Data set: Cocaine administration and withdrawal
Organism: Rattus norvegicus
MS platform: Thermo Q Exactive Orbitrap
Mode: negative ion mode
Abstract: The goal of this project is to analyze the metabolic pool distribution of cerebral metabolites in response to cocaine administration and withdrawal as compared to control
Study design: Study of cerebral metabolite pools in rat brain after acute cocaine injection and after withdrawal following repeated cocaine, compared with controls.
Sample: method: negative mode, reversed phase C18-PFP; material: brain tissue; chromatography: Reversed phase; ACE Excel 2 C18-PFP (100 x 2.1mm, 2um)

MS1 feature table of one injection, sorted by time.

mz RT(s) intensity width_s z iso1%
975.1 132 7.3e3 3 1 46
239.1 132 6.5e3 2 - -
866.0 132 6.5e3 3 - -
769.5 132 6.4e3 3 - -
437.2 132 6.4e3 3 - -
746.0 132 6.4e3 7 - -
613.0 132 6.3e3 3 - -
618.2 132 5.9e3 6 - -
566.4 132 5.9e3 2 - -
260.1 133 3.1e4 2 1 26
635.3 133 3.1e4 2 1 38
420.3 133 2.7e4 2 1 25
445.1 133 2.3e4 2 1 36
464.0 133 2.1e4 2 1 29
926.4 133 2.1e4 2 1 56
927.1 133 1.3e4 3 - -
328.2 133 9.8e3 3 - -
861.2 133 9.4e3 2 - -
330.3 133 8.1e3 3 - -
651.4 133 7.7e3 3 - -
948.1 133 7.5e3 3 - -
802.9 133 6.9e3 2 - -
581.5 133 6.9e3 4 - -
444.3 133 6.7e3 3 - -
876.2 133 6.7e3 4 - -
499.2 133 6.3e3 3 - -
483.1 133 5.9e3 2 - -
653.3 133 5.6e3 5 - -
263.1 133 5.6e3 4 - -
316.2 133 5.5e3 6 - -
781.2 133 7.1e3 6 - -
249.1 133 7.0e3 3 - -
729.3 133 5.9e3 2 - -
325.1 133 5.5e3 5 - -
297.1 134 2.0e4 2 1 30
288.1 134 1.9e4 2 - -
654.0 134 1.5e4 2 - -
713.2 134 1.4e4 3 - -
235.2 134 6.6e3 4 1 25
907.3 134 6.1e3 3 - -
719.2 135 3.8e4 2 1 36
713.9 135 2.1e4 3 - -
735.2 135 1.1e4 2 1 47
378.2 135 8.2e3 2 - -
741.2 135 7.6e3 5 - -
454.2 135 7.5e3 3 - -
461.1 135 1.3e4 2 1 36
368.1 135 1.0e4 2 - -
194.1 135 9.9e3 2 - -
417.3 135 8.4e3 2 - -
583.9 135 8.2e3 2 - -
458.1 135 7.6e3 2 - -
574.1 135 7.2e3 2 1 56
737.3 135 5.9e3 2 1 55
217.1 135 5.7e3 3 - -
796.2 135 5.5e3 3 - -
414.1 136 3.9e4 2 1 33
770.7 136 1.4e4 2 - -
227.1 136 8.5e3 2 - -
714.6 136 8.2e3 2 1 54
525.2 136 7.9e3 2 - -
730.0 136 7.8e3 3 - -
772.1 136 7.3e3 3 - -
773.1 136 6.0e3 3 1 63
758.2 136 5.6e3 5 1 64
373.1 136 2.2e4 2 1 27
358.1 136 1.9e4 3 - -
367.2 136 1.4e4 3 - -
122.0 136 1.2e4 2 - -
550.3 136 1.0e4 2 - -
380.1 136 9.4e3 2 1 30
717.0 136 8.2e3 3 - -
607.3 136 7.2e3 3 - -
460.1 136 7.0e3 2 - -
455.2 137 1.9e4 2 1 23
609.0 137 6.7e3 3 1 54
606.0 137 5.9e3 4 - -
886.9 137 5.8e3 2 - -
282.2 137 2.2e4 2 - -
411.2 137 1.5e4 2 1 28
271.1 137 1.3e4 2 - -
900.3 137 9.1e3 2 1 40
641.0 137 7.9e3 2 1 31
863.2 137 7.1e3 5 - -
521.2 137 6.3e3 3 1 49
352.2 137 6.1e3 2 1 38
784.1 138 2.7e4 2 1 35
423.1 138 2.5e4 2 1 24
862.7 138 1.3e4 3 - -
426.0 138 7.6e3 2 - -
516.2 138 1.8e4 2 1 30
450.3 138 1.6e4 4 1 39
862.4 138 9.4e3 5 - -
332.3 138 6.4e3 2 - -
614.1 138 6.1e3 3 - -
254.1 138 6.0e3 2 - -
639.3 138 5.8e3 3 - -
384.2 139 1.2e4 2 - -
192.1 139 1.1e4 3 - -
932.3 139 1.0e4 3 1 52
396.2 139 8.6e3 2 - -
269.2 139 6.6e3 3 - -
815.4 139 6.3e3 2 - -
818.1 139 6.3e3 3 - -
842.9 139 5.6e3 3 - -
397.2 139 3.4e4 2 1 29
188.1 139 1.1e4 2 1 16
165.0 139 1.0e4 2 - -
413.2 139 8.3e3 2 - -
216.1 139 8.1e3 2 - -
511.2 139 6.9e3 3 1 54
493.2 139 6.8e3 3 - -
453.0 139 6.6e3 3 - -
831.6 139 6.5e3 2 - -
329.2 139 6.2e3 2 - -
816.2 139 5.7e3 7 - -
299.0 140 1.3e4 2 - -
388.3 140 1.1e4 2 - -
417.3 140 7.1e3 2 - -
506.2 140 6.9e3 2 - -
608.3 140 1.0e4 2 - -
977.5 141 5.9e3 3 - -
489.3 141 5.6e3 3 - -
258.1 141 2.8e4 2 1 23
233.2 141 1.9e4 2 - -
617.1 141 7.0e3 2 1 55
656.0 141 6.1e3 3 - -
477.3 142 2.8e4 2 1 30
265.2 142 1.3e4 2 1 17
971.6 142 8.0e3 3 1 66
149.0 142 6.3e3 5 - -
373.1 142 2.2e4 3 - -
792.4 142 6.3e3 2 - -
668.1 143 1.2e4 3 - -
963.5 143 8.0e3 3 1 60
122.0 143 4.1e4 2 1 10
248.0 143 2.2e4 2 - -
468.1 143 1.1e4 2 1 36
204.0 143 1.1e4 1 - -
668.5 143 7.5e3 2 - -
227.2 143 6.3e3 2 - -
272.1 143 1.2e4 2 1 22
330.2 143 9.2e3 2 - -
326.1 143 8.8e3 5 - -
794.1 143 7.5e3 4 - -
444.2 144 1.2e4 3 - -
325.2 144 1.1e4 2 - -
383.2 144 7.9e3 3 1 28
310.1 144 7.4e3 2 1 34
535.3 144 5.6e3 3 1 56
648.1 144 1.7e4 2 1 36
445.2 144 1.1e4 2 - -
178.0 144 7.9e3 2 - -
945.5 144 5.8e3 2 - -
852.1 145 1.8e4 4 1 61
851.0 145 1.5e4 2 - -
458.1 145 1.5e4 2 1 42
624.0 145 1.0e4 3 1 52
812.7 145 8.1e3 2 - -
729.1 145 6.7e3 4 - -
269.1 145 4.1e4 2 1 22
852.3 145 1.6e4 3 1 67
368.2 145 1.3e4 2 1 33
628.3 145 6.2e3 3 - -
370.2 146 1.4e4 2 - -
463.3 146 8.1e3 2 - -
322.2 146 3.8e4 2 1 18
260.1 146 2.6e4 2 - -
583.0 146 6.7e3 3 - -
373.1 147 1.3e4 2 - -
919.4 147 5.8e3 3 1 88
831.2 147 5.5e3 9 - -
249.1 147 7.9e3 2 - -
288.1 147 7.4e3 2 - -
192.1 147 7.1e3 2 - -
231.1 148 4.2e4 2 - -
224.1 148 1.4e4 2 - -
261.2 148 1.4e4 2 - -
506.1 148 1.3e4 2 1 41
691.1 148 1.2e4 6 - -
165.0 148 8.4e3 2 - -
275.1 148 2.9e4 2 1 18
468.1 148 8.4e3 2 - -
446.1 149 2.6e4 2 1 22
418.2 149 7.6e3 3 1 33
457.1 149 6.7e3 3 - -
227.2 149 1.2e4 2 - -
576.2 149 9.6e3 2 1 41
273.1 150 2.0e4 2 1 12
657.2 150 1.0e4 2 - -
417.3 150 8.0e3 3 - -
658.2 150 7.1e3 3 1 48
712.1 150 5.6e3 2 - -
885.1 150 1.3e4 4 - -
931.6 150 1.1e4 2 - -
302.1 150 6.4e3 2 - -
690.1 151 3.5e4 2 - -
884.5 151 2.2e4 2 - -
873.0 151 6.7e3 3 1 61
692.3 151 6.4e3 6 1 44
912.5 151 2.6e4 4 1 34
402.1 151 2.0e4 3 1 22
848.8 151 1.5e4 2 1 70
352.2 151 1.5e4 2 1 23
870.8 151 9.4e3 2 1 78
804.7 151 9.4e3 3 1 55
426.2 151 6.2e3 3 - -
848.0 151 5.7e3 3 - -
351.1 152 1.7e4 2 - -
913.1 152 1.2e4 3 - -
245.1 152 1.1e4 2 - -
502.2 152 6.4e3 4 - -
822.7 152 7.3e3 3 - -
450.2 152 5.5e3 3 - -
265.1 153 1.4e4 2 1 21
954.1 153 1.1e4 2 1 35
370.3 153 5.6e3 2 - -
126.2 153 1.7e4 2 - -
661.5 153 8.8e3 3 1 34
689.4 153 6.5e3 5 - -
748.6 153 6.5e3 4 1 51
221.1 153 2.5e4 2 1 12
543.2 153 1.2e4 2 1 38
144.0 154 1.7e4 2 - -
751.7 154 8.7e3 4 - -
214.0 154 8.0e3 2 - -
462.2 154 6.9e3 3 - -
441.1 154 3.3e4 3 1 29
389.1 154 2.7e4 2 1 20
463.1 154 8.1e3 5 - -
427.3 154 5.9e3 2 - -
464.2 154 5.7e3 2 1 36
385.2 155 8.6e3 2 1 39
407.2 155 8.4e3 4 - -
795.8 155 6.7e3 2 - -
797.0 155 5.5e3 2 - -
657.3 156 1.0e4 3 - -
215.1 156 9.6e3 2 - -
302.1 156 7.1e3 3 - -
259.0 156 6.5e3 2 - -
115.0 156 1.2e4 4 - -
508.1 156 6.4e3 3 - -
354.2 156 6.0e3 2 - -
841.2 157 6.1e3 3 - -
436.2 157 6.1e3 2 - -
618.3 157 5.8e3 3 - -
728.2 157 6.9e3 3 - -
987.6 157 6.4e3 4 - -
869.7 157 5.8e3 4 - -
858.2 158 2.5e4 2 1 64
271.2 158 1.8e4 3 1 17
750.9 158 1.3e4 4 1 61
869.2 158 6.2e3 8 - -
471.1 158 5.7e3 2 - -
477.3 158 5.6e3 2 - -
500.3 158 5.5e3 3 - -
801.1 159 2.0e4 2 1 63
411.1 159 2.0e4 2 1 23
795.8 159 1.3e4 2 - -
288.2 159 9.8e3 2 1 19
610.2 159 6.8e3 2 - -
875.9 159 5.8e3 2 1 76
628.1 159 5.5e3 2 - -
826.1 159 5.5e3 2 1 62
736.3 159 9.5e3 2 - -
813.9 159 6.8e3 3 - -
123.1 160 8.3e3 2 - -
319.0 160 2.1e4 2 1 18
907.4 160 9.3e3 2 1 59
914.6 160 9.3e3 6 1 51
576.3 160 8.7e3 3 1 52
974.8 160 5.8e3 3 - -
415.2 160 1.1e4 2 - -
436.1 160 8.9e3 2 - -
912.1 160 6.6e3 2 - -
208.1 160 5.9e3 3 - -
342.2 160 5.8e3 3 - -
819.5 160 5.7e3 4 1 46
405.1 160 5.6e3 5 - -
444.1 161 1.0e4 5 - -
387.2 161 8.9e3 2 - -
241.2 161 5.9e3 3 - -
334.2 161 9.8e3 4 - -
445.2 161 6.1e3 3 - -
780.3 161 5.5e3 7 1 57
337.1 162 2.2e4 2 - -
504.1 162 1.1e4 3 1 39
344.2 162 6.2e3 2 - -
486.1 162 3.1e4 2 1 31
271.2 162 1.1e4 2 1 22
951.1 162 9.2e3 3 - -
870.4 162 8.1e3 2 - -
916.6 163 1.7e4 3 1 62
373.1 163 1.2e4 2 1 26
842.2 163 7.5e3 3 1 62
907.8 163 5.6e3 3 - -
426.2 163 5.6e3 6 - -
222.7 163 2.2e4 2 - -
571.3 163 1.7e4 2 1 33
471.4 163 1.1e4 2 1 45
522.1 163 9.5e3 2 - -
468.1 163 7.7e3 2 1 31
882.2 163 6.4e3 7 - -
860.5 164 1.4e4 1 - -
293.1 164 7.6e3 3 - -
839.3 164 7.6e3 9 - -
875.3 164 7.5e3 3 - -
458.0 164 6.0e3 4 - -
338.2 164 1.4e4 3 1 30
837.1 164 1.2e4 4 1 60
873.1 164 9.1e3 4 - -
511.9 164 8.1e3 4 - -
868.1 164 5.9e3 5 - -
206.7 165 1.9e4 3 - -
436.1 165 3.3e4 3 1 37
828.1 165 3.2e4 2 - -
601.8 165 2.9e4 2 - -
655.4 165 1.5e4 3 1 42
792.3 165 8.1e3 2 - -
304.1 165 7.7e3 2 - -
335.2 165 6.4e3 3 1 22
242.2 166 2.1e4 2 1 20
780.6 166 1.2e4 3 - -
467.2 166 7.1e3 2 - -
712.0 166 5.9e3 3 1 42
520.1 166 5.7e3 5 - -
474.2 166 5.5e3 2 - -
486.1 166 1.5e4 2 - -
800.8 166 1.2e4 6 1 53
334.1 166 1.1e4 3 - -
793.3 166 7.5e3 4 - -
794.9 166 7.3e3 2 - -
773.4 166 5.5e3 5 - -
230.2 166 1.5e4 2 1 24
360.2 166 1.2e4 2 - -
363.2 166 1.2e4 3 - -
823.1 166 8.6e3 2 1 59
803.1 166 7.7e3 2 1 63
695.2 166 7.6e3 3 - -
862.2 166 7.6e3 6 1 62
832.9 166 7.2e3 2 - -
910.6 166 7.0e3 2 - -
794.3 166 6.9e3 3 - -
372.2 166 6.1e3 3 - -
805.1 166 5.9e3 5 1 32
760.1 166 5.6e3 3 - -
359.2 167 2.3e4 2 - -
631.3 167 7.9e3 3 1 50
800.4 167 6.8e3 3 - -
968.8 167 5.8e3 2 - -
425.3 167 1.8e4 2 1 23
969.4 167 9.9e3 3 - -
690.2 167 6.8e3 4 1 62
980.2 167 5.4e3 2 - -
370.1 168 1.0e4 3 - -
323.2 168 7.6e3 2 - -
388.2 168 5.6e3 2 - -
305.1 168 1.0e4 2 - -
861.1 168 7.6e3 8 - -
736.3 169 2.0e4 2 - -
410.3 169 1.8e4 2 1 33
531.1 169 9.4e3 2 1 25
758.2 169 6.3e3 5 - -
750.2 170 1.1e4 3 1 35
944.0 170 6.1e3 3 - -
359.2 170 3.2e4 2 - -
738.9 170 3.2e4 2 1 27
263.2 170 1.6e4 2 - -
379.2 170 1.6e4 2 - -
229.1 170 8.2e3 2 - -
264.3 170 6.2e3 4 - -
792.9 170 5.5e3 4 - -
574.2 171 1.5e4 2 1 41
953.3 171 8.7e3 2 - -
522.2 171 1.6e4 3 1 35
397.2 171 1.5e4 3 - -
515.4 171 1.2e4 3 1 37
887.3 171 6.7e3 2 1 75
606.7 171 5.9e3 4 1 58
543.4 172 1.4e4 2 1 27
724.6 172 8.9e3 3 - -
524.2 172 5.7e3 6 - -
337.2 172 1.9e4 2 - -
206.0 172 1.4e4 2 - -
543.8 172 1.2e4 3 - -
354.2 172 6.2e3 6 - -
300.2 172 5.7e3 3 - -
350.1 173 2.5e4 2 1 18
699.1 173 2.3e4 2 1 52
721.2 173 1.1e4 2 1 42
340.3 173 9.0e3 2 1 33
465.1 173 8.7e3 2 - -
388.0 173 1.2e4 3 - -
267.1 173 8.2e3 3 - -
238.1 173 7.8e3 3 - -
336.1 174 3.6e4 2 - -
441.3 174 1.5e4 2 1 26
919.3 174 9.1e3 3 - -
437.1 174 9.0e3 3 - -
282.1 174 6.1e3 5 - -
